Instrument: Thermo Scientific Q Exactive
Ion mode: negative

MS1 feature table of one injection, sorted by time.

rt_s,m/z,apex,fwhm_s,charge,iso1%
93,336.898,2.4e5,24,1,21
93,210.931,2.3e5,36,-,-
93,165.019,1.8e5,72,-,-
93,80.917,1.4e5,71,-,-
93,250.981,1.3e5,19,-,-
93,356.171,1.3e5,54,1,17
93,78.919,1.2e5,73,-,-
93,119.976,1.0e5,66,-,-
93,278.000,9.7e4,38,-,-
93,137.986,9.0e4,72,-,-
93,286.912,7.2e4,32,-,-
93,137.010,6.9e4,68,-,-
93,236.953,6.6e4,38,1,18
93,232.925,6.3e4,42,-,-
93,313.931,6.1e4,37,1,18
93,209.934,5.5e4,28,1,16
93,300.870,5.4e4,40,-,-
93,360.935,5.3e4,17,-,-
93,200.119,5.3e4,93,1,16
93,339.927,5.2e4,30,-,-
93,163.015,5.0e4,63,-,-
93,252.978,4.8e4,18,-,-
93,254.882,4.7e4,40,-,-
93,252.884,4.5e4,53,-,-
93,275.935,4.5e4,35,-,-
93,189.030,4.2e4,65,-,-
93,154.947,2.5e5,61,-,-
93,146.025,2.2e5,72,1,8
93,276.932,2.1e5,38,-,-
93,300.968,2.0e5,29,-,-
93,118.030,1.9e5,86,-,-
93,258.921,1.7e5,28,-,-
93,221.104,1.1e5,83,-,-
93,144.045,1.1e5,99,-,-
93,232.979,9.5e4,17,-,-
93,99.006,7.7e4,16,-,-
93,222.991,6.9e4,51,-,-
93,335.902,5.7e4,21,-,-
93,173.957,4.8e4,36,-,-
93,299.972,4.3e4,32,-,-
